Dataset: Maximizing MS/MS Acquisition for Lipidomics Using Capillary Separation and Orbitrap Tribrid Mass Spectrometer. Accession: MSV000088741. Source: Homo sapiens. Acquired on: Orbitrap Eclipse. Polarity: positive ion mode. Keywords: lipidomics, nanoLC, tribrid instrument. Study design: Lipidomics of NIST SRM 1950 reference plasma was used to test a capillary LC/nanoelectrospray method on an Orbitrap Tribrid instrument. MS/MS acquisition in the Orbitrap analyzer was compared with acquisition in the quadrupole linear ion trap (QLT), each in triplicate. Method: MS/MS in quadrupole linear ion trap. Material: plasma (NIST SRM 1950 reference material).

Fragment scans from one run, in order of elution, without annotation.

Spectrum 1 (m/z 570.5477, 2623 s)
strong (>30%): 570.541
medium (5-30%): 71.018 81.112 83.069 85.107 95.122 109.059 135.044 225.188 272.291
weak (<5%): 66.960 69.030 89.098 111.107 121.093 133.115 137.089 254.242

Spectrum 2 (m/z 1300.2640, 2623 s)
strong (>30%): 369.384 370.287
medium (5-30%): 107.124 109.053 123.021 135.174 161.208 163.054 183.942 269.138 343.090 360.915 371.267 580.422 635.616 756.035 854.616 927.259

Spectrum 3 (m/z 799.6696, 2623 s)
strong (>30%): 142.067 184.066
medium (5-30%): 86.055 88.067

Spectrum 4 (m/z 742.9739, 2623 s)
strong (>30%): 184.084 383.904 411.859 453.748 468.689 495.779 496.241 510.916 538.009 619.785 701.097
medium (5-30%): 398.997 411.481 469.109 524.814 570.501 620.263 682.950

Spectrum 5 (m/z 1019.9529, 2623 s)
strong (>30%): 135.066 147.045 369.442 370.452
medium (5-30%): 81.043 95.094 119.119 133.118 136.134 148.118 161.138 162.152 175.183 215.113 243.176 273.261 369.127 371.317

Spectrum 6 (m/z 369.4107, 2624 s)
strong (>30%): 109.887 135.853 369.410
medium (5-30%): 69.880 70.956 71.959 93.995 119.957 121.831

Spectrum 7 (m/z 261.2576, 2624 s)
strong (>30%): 54.955 56.986 69.063 81.073 82.981 92.996 94.061 99.034 107.014 108.040 109.029 122.133 135.140 136.097 149.048 150.070 178.010 206.254

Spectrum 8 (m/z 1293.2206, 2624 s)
strong (>30%): 369.349
medium (5-30%): 118.991 175.211 370.053 524.222 627.993 711.094 741.727 763.590
weak (<5%): 92.020 95.087 161.147 356.695 399.696 447.371 666.399 733.754 759.730

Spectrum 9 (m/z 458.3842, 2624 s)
strong (>30%): 88.054 127.101 203.050 308.288
medium (5-30%): 56.966 81.068 83.048 88.964 98.018 109.038 153.004 181.164 184.971 199.094 241.984 315.286 359.248 415.840

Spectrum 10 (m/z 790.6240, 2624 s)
strong (>30%): 184.098
medium (5-30%): 185.075 186.096 790.615
weak (<5%): 86.121

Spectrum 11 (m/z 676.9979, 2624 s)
strong (>30%): 369.375
medium (5-30%): 135.149 147.143 161.096 175.160 243.246
weak (<5%): 95.130 149.148 189.207 203.234 215.147 233.197 257.239 259.310 287.288 370.394

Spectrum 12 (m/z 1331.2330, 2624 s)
strong (>30%): 369.309
medium (5-30%): 123.020 161.112 175.124 369.888 674.563 680.673 681.751 682.710
weak (<5%): 93.021 231.139 370.381 478.345 532.530 588.792 626.869 635.636 787.241

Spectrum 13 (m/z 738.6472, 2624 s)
strong (>30%): 184.048
medium (5-30%): 88.059 185.043

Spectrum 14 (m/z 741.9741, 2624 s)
strong (>30%): 412.704 454.868 469.810 496.753 511.792 538.791 539.114 620.937
medium (5-30%): 184.126 270.767 384.734 399.754 426.817 427.787 470.230 512.134 515.030 525.749

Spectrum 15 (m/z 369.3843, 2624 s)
strong (>30%): 109.862 121.852 133.907 135.878
medium (5-30%): 70.980 71.952 73.051 83.096 112.072 119.868 145.813

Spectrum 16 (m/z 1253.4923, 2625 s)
strong (>30%): 511.830 539.107 620.841
medium (5-30%): 160.934 356.826 369.345 384.851 426.656 454.849 469.890 496.918 510.844 520.919 525.920 538.746 619.745 620.172 621.284

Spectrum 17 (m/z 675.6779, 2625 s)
strong (>30%): 305.282 673.710
medium (5-30%): 369.374

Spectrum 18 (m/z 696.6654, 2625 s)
strong (>30%): 328.351 358.784 428.820 442.821 470.833 512.956 527.891 554.795 555.152 586.897
medium (5-30%): 102.133 373.804 385.706 386.990 485.914 527.045 590.994 678.934

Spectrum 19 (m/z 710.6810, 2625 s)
strong (>30%): 94.993 133.177 165.858 178.954 216.107 284.122 291.284 332.779 381.329 391.733 453.271 467.442 506.948 508.843 569.427 586.448 674.671 692.675

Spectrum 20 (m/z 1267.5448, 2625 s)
strong (>30%): 135.129 147.175 161.169 175.129 257.261 383.742 426.780 520.970 576.835 596.970 615.764 619.069 659.014 661.038 701.087 703.153 743.176 745.208

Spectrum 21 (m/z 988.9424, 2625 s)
strong (>30%): 321.278 338.251 369.183
medium (5-30%): 82.936 106.938 121.081 135.044 137.131 147.020 148.928 160.993 273.316 298.885 413.115 425.226 426.360 565.890 693.111

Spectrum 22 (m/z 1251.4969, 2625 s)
strong (>30%): 495.856 537.823 619.871
medium (5-30%): 355.831 410.462 411.821 453.956 468.780 509.718 510.881 533.936 536.106 536.743 538.281 576.874 577.906 618.681 619.383

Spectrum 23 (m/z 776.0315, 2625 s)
strong (>30%): 384.722 426.776 468.837 483.746 510.924 514.803 542.903 553.000 605.942 716.032
medium (5-30%): 400.890 441.847 484.824 515.942 526.979 578.685 579.001 591.795

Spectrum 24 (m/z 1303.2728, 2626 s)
strong (>30%): 369.341 370.201
medium (5-30%): 95.055 133.156 135.011 136.946 147.119 203.204 233.280 243.087 418.261 559.615 585.803 612.660 648.629 676.944 769.218 794.689

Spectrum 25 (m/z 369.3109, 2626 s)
strong (>30%): 109.899 133.936 135.864
medium (5-30%): 69.884 70.967 83.047 98.126 108.047 119.949 261.328 313.353

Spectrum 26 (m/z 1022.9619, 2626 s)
strong (>30%): 135.114 369.264 370.365 371.331
medium (5-30%): 80.959 83.080 85.060 96.104 122.034 125.167 135.961 147.001 148.099 151.134 161.065 163.167 175.225 189.166

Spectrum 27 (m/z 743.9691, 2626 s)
strong (>30%): 184.069 539.992 621.827
medium (5-30%): 88.097 359.817 412.708 413.900 416.287 427.873 470.552 470.909 497.848 512.801 522.848 603.565 606.603 642.948 685.098

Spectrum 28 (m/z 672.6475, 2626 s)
strong (>30%): 370.311 371.317 372.300 380.707 422.651 549.079 672.643
medium (5-30%): 123.083 162.127 313.344 369.431 372.698 373.402 399.326 423.026 480.015 521.794 548.664

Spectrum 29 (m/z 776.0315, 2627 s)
strong (>30%): 385.792 427.868 469.887 484.990 511.908 515.810 543.859 579.964 606.996 716.977
medium (5-30%): 384.694 426.745 469.051 510.924 514.787 527.879 542.857 592.971

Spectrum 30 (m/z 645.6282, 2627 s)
strong (>30%): 370.387 371.269 372.411 645.621
medium (5-30%): 84.997 95.109 109.046 123.040 135.070 137.083 149.150 161.038 162.190 176.105 219.272 369.977 370.793 627.751

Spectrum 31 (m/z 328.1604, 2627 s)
strong (>30%): 221.070 239.035 328.165
medium (5-30%): 91.115 95.022 98.930 225.045 244.118 310.348
weak (<5%): 56.908 71.036 109.147 119.123 233.108 233.992 243.232 246.208 272.214

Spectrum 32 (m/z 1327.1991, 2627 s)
strong (>30%): 369.346
medium (5-30%): 135.105 146.957 173.169 190.064 259.064 287.137 370.246 605.941 674.729 675.703 683.305 879.374
weak (<5%): 217.196 278.136 674.415 676.750 1217.565

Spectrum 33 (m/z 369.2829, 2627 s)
strong (>30%): 81.967 95.943 97.968 107.969 121.841 287.323
medium (5-30%): 71.919 83.017 85.011 97.024 105.922 111.034 119.848 261.322

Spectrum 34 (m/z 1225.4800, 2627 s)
strong (>30%): 483.900 512.818 538.834 620.901 622.018
medium (5-30%): 413.682 454.850 455.666 469.689 497.783 503.659 511.881 513.222 525.965 539.739 540.190 813.156 814.107

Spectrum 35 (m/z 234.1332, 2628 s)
strong (>30%): 56.943 179.064
medium (5-30%): 66.979 69.080 81.041 83.074 95.093 101.038 109.123 123.104 147.120 217.154
weak (<5%): 85.085 151.126 174.028 175.037 218.036 219.133

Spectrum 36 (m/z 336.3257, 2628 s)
strong (>30%): 55.080 56.974 59.931 69.085 70.988 83.099 95.066 97.047 102.135 123.090 137.106 149.023 150.004 151.174 203.135 301.304 318.266 319.331

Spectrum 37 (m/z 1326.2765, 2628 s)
strong (>30%): 673.638 674.607
medium (5-30%): 149.190 257.274 305.339 306.220 369.395 569.585 1175.818
weak (<5%): 146.833 273.287 773.585 842.519 862.255

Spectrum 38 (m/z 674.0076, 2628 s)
strong (>30%): 353.798 381.797 423.687 465.718 507.885 523.003 550.059
medium (5-30%): 305.219 354.760 369.040 397.231 397.792 424.141 438.683 466.020 481.031 581.842 631.987

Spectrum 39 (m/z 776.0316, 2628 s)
strong (>30%): 386.676 428.828 470.813 511.843 512.995 516.829 544.730 580.830 607.954 717.932
medium (5-30%): 358.831 401.710 443.829 485.768 528.922 545.136 554.904 593.901

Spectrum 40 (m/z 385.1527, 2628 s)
strong (>30%): 223.049 225.013 225.988 227.003 241.034 300.909
medium (5-30%): 72.989 74.047 91.052 149.061 167.037 167.911 221.129 228.979 239.084 297.095 299.083 358.949

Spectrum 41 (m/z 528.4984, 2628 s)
strong (>30%): 104.108 184.057
medium (5-30%): 102.118 103.141 511.423

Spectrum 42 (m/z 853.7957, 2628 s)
strong (>30%): 184.067 552.568 553.631 554.700 578.555 579.573 580.546
medium (5-30%): 83.069 94.933 109.110 122.836 185.109 239.064 551.587 553.233 554.400 580.216 580.888

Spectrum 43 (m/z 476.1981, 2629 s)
strong (>30%): 88.046 142.023 148.975 167.011 201.994 221.966 223.010 227.186 228.022 238.990 239.989 241.113 296.938 298.039 301.118 302.057 371.169 372.012

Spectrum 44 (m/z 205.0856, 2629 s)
strong (>30%): 70.099 87.059 87.971 93.037 95.976 107.094 115.034 122.098 123.955 133.107 136.123 149.035 150.006 159.984 177.912
medium (5-30%): 97.103 164.985 191.100

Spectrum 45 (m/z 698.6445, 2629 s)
strong (>30%): 74.004
medium (5-30%): 148.990 221.045 225.042 239.067 295.182 299.008 313.280 514.783 556.935 635.032
weak (<5%): 356.677 369.072 504.672 530.120 551.566 663.629

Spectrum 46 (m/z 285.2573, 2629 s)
strong (>30%): 56.998 69.000 70.969 97.042 270.028
medium (5-30%): 66.958 107.010 119.086 125.000 135.048 152.977 160.066 162.990 176.087 202.092 204.136 215.893 267.932

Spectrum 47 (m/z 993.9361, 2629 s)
strong (>30%): 81.008 95.070 255.113 301.376 367.305 369.123 381.253 449.467 737.691 738.056
medium (5-30%): 187.140 189.141 231.204 298.977 313.303 407.217 461.671 611.518

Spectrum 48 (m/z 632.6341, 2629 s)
strong (>30%): 264.220
medium (5-30%): 81.009 83.028 95.080 252.279 282.272 354.727 382.705 397.671 424.767 439.694 466.880 481.869 508.780 509.183 523.759 550.968 614.748

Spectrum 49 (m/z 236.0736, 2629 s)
strong (>30%): 57.047 95.115 140.939 180.188 218.978
medium (5-30%): 56.010 58.023 76.999 80.929 102.126 104.078 104.995 108.948 135.146 159.017 179.148 208.038 218.263

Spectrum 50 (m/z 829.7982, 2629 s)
strong (>30%): 184.080 523.501 570.572
weak (<5%): 95.134 272.233 299.225

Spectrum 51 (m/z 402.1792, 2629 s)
strong (>30%): 99.122 221.015 222.088 225.063 226.078 239.015 240.061 296.125 300.003
medium (5-30%): 73.041 149.066 167.041 167.926 171.135 227.019 295.055 299.113 314.082

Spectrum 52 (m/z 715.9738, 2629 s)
strong (>30%): 384.754 426.790 441.734 468.898 483.825 510.921 514.909 579.026 606.067
medium (5-30%): 357.011 399.813 400.697 425.795 521.832 542.955 563.976 564.962 591.949

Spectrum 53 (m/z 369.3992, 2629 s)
strong (>30%): 97.875 259.318 287.331
medium (5-30%): 299.255 313.375

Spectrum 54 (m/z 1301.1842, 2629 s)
strong (>30%): 369.280 674.636
medium (5-30%): 121.016 190.000 246.870 259.218 260.148 288.317 305.257 370.122 651.477 673.621 675.539 676.565 703.832 926.644 994.958 1024.067

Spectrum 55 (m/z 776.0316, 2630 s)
strong (>30%): 356.684 429.851 440.835 472.024 486.816 512.710 513.734 517.744 518.503 528.986 530.041 545.109 545.869 566.898 581.824 608.087 608.898 719.142

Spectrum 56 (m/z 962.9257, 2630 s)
strong (>30%): 187.063 338.247 369.365
medium (5-30%): 82.988 85.937 95.047 121.107 263.122 303.315 312.212 321.393 331.823 337.061 429.118 469.494 625.661 661.517 801.682

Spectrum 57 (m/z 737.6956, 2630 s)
strong (>30%): 184.114
medium (5-30%): 81.011 86.104 95.026 97.059 163.032 193.059 197.021 229.022 259.106 369.264 381.108 381.668 484.774 517.506 529.408 659.888 664.563

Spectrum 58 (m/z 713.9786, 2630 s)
strong (>30%): 383.888 398.709 425.883 440.798 467.901 482.987 509.822 510.146 513.929 542.029 577.902 605.000
medium (5-30%): 120.951 382.840 514.681 562.920 563.819 590.893

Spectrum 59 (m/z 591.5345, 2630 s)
strong (>30%): 68.999 71.035 83.032 95.107 97.077 109.051 123.072 135.106 265.171
medium (5-30%): 67.022 85.040 107.010 111.039 121.028 137.157 149.157 151.091 247.223

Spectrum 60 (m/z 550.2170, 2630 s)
strong (>30%): 356.753 384.794 426.803 468.884
medium (5-30%): 221.030 221.994 223.044 239.150 240.109 383.819 510.913
weak (<5%): 225.032 226.040 226.959 241.044 372.213
